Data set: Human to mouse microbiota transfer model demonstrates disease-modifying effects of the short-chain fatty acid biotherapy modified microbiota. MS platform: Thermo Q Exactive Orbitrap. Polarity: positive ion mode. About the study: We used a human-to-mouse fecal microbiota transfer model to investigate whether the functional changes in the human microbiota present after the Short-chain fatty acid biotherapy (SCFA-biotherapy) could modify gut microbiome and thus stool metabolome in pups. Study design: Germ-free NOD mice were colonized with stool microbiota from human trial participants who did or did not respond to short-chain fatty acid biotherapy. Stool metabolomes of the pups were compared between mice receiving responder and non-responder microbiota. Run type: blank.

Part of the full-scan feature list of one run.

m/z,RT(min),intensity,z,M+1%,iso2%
136.105,5.25,9.1e4,-,-,-
254.187,5.26,3.2e5,-,-,-
158.097,5.26,1.5e5,-,-,-
166.051,5.28,2.9e5,-,-,-
253.155,5.28,1.7e5,-,-,-
172.117,5.30,3.1e5,-,-,-
224.113,5.30,1.2e5,-,-,-
103.054,5.30,9.4e4,-,-,-
226.107,5.30,9.3e4,-,-,-
193.072,5.30,9.2e4,-,-,-
284.868,5.30,8.8e4,-,-,-
358.880,5.31,1.7e5,-,-,-
129.066,5.31,1.4e5,-,-,-
156.114,5.31,1.0e5,-,-,-
221.118,5.31,9.2e4,-,-,-
89.071,5.33,2.1e5,-,-,-
186.075,5.33,2.0e5,-,-,-
256.059,5.34,1.4e5,-,-,-
180.045,5.34,1.0e5,-,-,-
274.936,5.34,1.0e5,-,-,-
198.077,5.36,1.0e5,-,-,-
182.103,5.36,9.5e4,-,-,-
110.060,5.37,8.8e4,-,-,-
494.285,5.39,1.2e5,-,-,-
215.123,5.39,1.0e5,-,-,-
252.916,5.39,8.4e4,-,-,-
212.112,5.41,1.8e5,-,-,-
117.102,5.41,1.5e5,-,-,-
245.150,5.41,1.0e5,-,-,-
134.081,5.41,9.9e4,-,-,-
147.984,5.41,8.6e4,-,-,-
212.075,5.42,1.8e5,-,-,-
263.082,5.44,2.4e5,-,-,-
198.124,5.46,9.7e4,-,-,-
352.876,5.50,1.1e5,-,-,-
132.066,5.52,1.2e5,-,-,-
354.182,5.52,8.8e4,-,-,-
616.408,5.57,2.7e5,-,-,-
471.353,5.57,2.4e5,-,-,-
114.100,5.58,1.0e5,-,-,-
617.407,5.70,9.5e4,-,-,-
116.017,5.71,1.8e5,-,-,-
212.062,5.74,1.3e5,-,-,-
114.078,5.74,1.1e5,-,-,-
114.104,5.74,9.5e4,-,-,-
204.088,5.79,9.2e4,-,-,-
212.129,5.84,1.2e5,-,-,-
276.227,5.92,8.6e4,-,-,-
424.865,5.94,1.3e5,-,-,-
526.884,6.00,2.4e5,-,-,-
716.830,6.02,1.3e5,-,-,-
464.884,6.08,1.9e5,-,-,-
296.052,6.10,1.3e5,-,-,-
610.866,6.10,1.1e5,-,-,-
380.901,6.12,2.9e5,-,-,-
446.847,6.12,1.6e5,-,-,-
548.867,6.15,1.9e5,-,-,-
114.105,6.15,1.5e5,-,-,-
114.080,6.15,1.4e5,-,-,-
292.877,6.15,1.2e5,-,-,-
358.918,6.18,1.3e5,-,-,-
200.116,6.18,9.0e4,-,-,-
124.076,6.20,3.5e5,-,-,-
275.224,6.23,3.6e5,-,-,-
228.269,6.23,3.5e5,-,-,-
402.883,6.23,2.2e5,-,-,-
138.116,6.23,1.4e5,-,-,-
129.103,6.25,1.5e5,-,-,-
184.145,6.25,1.4e5,-,-,-
212.129,6.28,1.0e5,-,-,-
570.849,6.28,1.0e5,-,-,-
130.098,6.29,1.7e5,-,-,-
166.089,6.29,1.6e5,-,-,-
243.186,6.29,1.1e5,-,-,-
334.875,6.33,8.6e4,-,-,-
380.875,6.34,2.4e5,-,-,-
486.869,6.36,1.4e5,-,-,-
800.812,6.37,8.5e4,-,-,-
274.935,6.41,1.0e5,-,-,-
372.311,6.42,8.6e4,-,-,-
632.848,6.44,1.4e5,-,-,-
212.936,6.54,1.6e5,-,-,-
128.950,6.59,1.4e5,-,-,-
131.163,6.94,1.0e5,-,-,-
319.895,7.19,1.5e5,-,-,-
226.905,7.22,1.2e5,-,-,-
213.932,7.25,9.4e4,-,-,-
234.186,7.27,2.4e5,-,-,-
497.338,7.33,4.3e5,-,-,-
365.207,7.35,2.3e5,-,-,-
336.181,7.35,8.7e4,-,-,-
88.076,7.38,3.9e5,-,-,-
498.345,7.38,1.5e5,-,-,-
107.967,7.40,1.9e5,-,-,-
228.233,7.40,8.4e4,-,-,-
278.213,7.41,2.5e5,-,-,-
229.191,7.43,9.7e4,-,-,-
317.192,7.43,8.8e4,-,-,-
384.221,7.44,1.5e5,-,-,-
370.187,7.44,1.2e5,-,-,-
208.170,7.44,1.0e5,-,-,-
238.144,7.46,2.5e5,-,-,-
135.102,7.46,1.8e5,-,-,-
332.186,7.46,1.5e5,-,-,-
312.217,7.46,1.1e5,-,-,-
275.176,7.46,9.8e4,-,-,-
126.103,7.46,8.6e4,-,-,-
279.232,7.46,8.6e4,-,-,-
160.134,7.46,8.5e4,-,-,-
98.071,7.47,2.2e5,-,-,-
344.227,7.47,1.9e5,-,-,-
405.200,7.49,4.3e5,-,-,-
101.071,7.49,4.1e5,-,-,-
110.071,7.49,3.5e5,-,-,-
128.082,7.49,3.1e5,-,-,-
316.189,7.49,2.5e5,-,-,-
125.082,7.49,2.3e5,-,-,-
124.087,7.49,2.2e5,-,-,-
140.082,7.49,2.2e5,-,-,-
99.055,7.49,2.0e5,-,-,-
137.082,7.49,2.0e5,-,-,-
229.155,7.49,2.0e5,-,-,-
220.134,7.49,1.9e5,-,-,-
142.098,7.49,1.9e5,-,-,-
152.949,7.49,1.9e5,-,-,-
151.034,7.49,1.7e5,-,-,-
310.201,7.49,1.7e5,-,-,-
113.071,7.49,1.4e5,-,-,-
210.150,7.49,1.3e5,-,-,-
212.165,7.49,1.3e5,-,-,-
169.134,7.49,9.6e4,-,-,-
220.170,7.50,2.8e5,-,-,-
193.134,7.50,2.7e5,-,-,-
388.198,7.50,2.5e5,-,-,-
300.202,7.50,2.3e5,-,-,-
117.091,7.50,1.7e5,-,-,-
142.123,7.50,1.2e5,-,-,-
111.055,7.50,1.2e5,-,-,-
453.259,7.52,3.5e5,-,-,-
243.171,7.52,1.9e5,-,-,-
132.965,7.52,1.8e5,-,-,-
215.140,7.52,1.1e5,-,-,-
215.176,7.55,3.4e5,-,-,-
149.118,7.60,3.8e5,-,-,-
85.127,7.63,4.3e5,-,-,-
142.087,7.63,4.3e5,-,-,-
92.043,7.63,4.0e5,-,-,-
412.321,7.66,3.8e5,-,-,-
113.071,7.66,3.3e5,-,-,-
279.159,7.67,2.6e5,-,-,-
118.065,7.69,1.6e5,-,-,-
188.071,7.71,2.3e5,-,-,-
250.892,7.71,2.0e5,-,-,-
102.128,7.71,1.3e5,-,-,-
214.130,7.74,3.2e5,-,-,-
139.095,7.74,8.4e4,-,-,-
292.877,7.75,1.3e5,-,-,-
353.207,7.77,9.6e4,-,-,-
121.040,7.78,4.2e5,-,-,-
198.124,7.78,9.4e4,-,-,-
716.830,7.80,1.4e5,-,-,-
304.249,7.80,1.4e5,-,-,-
498.342,7.80,1.1e5,-,-,-
304.301,7.80,9.6e4,-,-,-
107.967,7.80,9.4e4,-,-,-
442.902,7.82,1.1e5,-,-,-
454.848,7.82,9.4e4,-,-,-
332.187,7.83,1.0e5,-,-,-
186.113,7.83,1.0e5,-,-,-
201.103,7.83,8.7e4,-,-,-
199.170,7.83,8.7e4,-,-,-
542.858,7.83,8.5e4,-,-,-
276.227,7.85,1.6e5,-,-,-
228.232,7.85,9.8e4,-,-,-
143.082,7.85,8.6e4,-,-,-
132.965,7.86,1.8e5,-,-,-
212.117,7.86,1.6e5,-,-,-
131.057,7.86,1.6e5,-,-,-
176.092,7.86,9.0e4,-,-,-
362.023,7.89,9.8e4,-,-,-
179.107,7.89,9.6e4,-,-,-
88.076,7.91,2.2e5,-,-,-
453.278,7.91,1.5e5,-,-,-
694.848,7.93,8.8e4,-,-,-
285.190,7.94,2.9e5,-,-,-
395.216,7.94,1.3e5,-,-,-
125.043,7.96,9.3e4,-,-,-
372.311,7.96,9.2e4,-,-,-
349.767,7.97,1.8e5,-,-,-
244.191,7.97,9.8e4,-,-,-
199.145,7.99,3.2e5,-,-,-
232.170,7.99,1.9e5,-,-,-
209.102,7.99,1.3e5,-,-,-
221.117,7.99,8.9e4,-,-,-
236.113,7.99,8.7e4,-,-,-
180.045,7.99,8.6e4,-,-,-
219.175,8.01,1.4e5,-,-,-
182.082,8.01,1.3e5,-,-,-
90.055,8.01,1.1e5,-,-,-
476.329,8.01,1.0e5,-,-,-
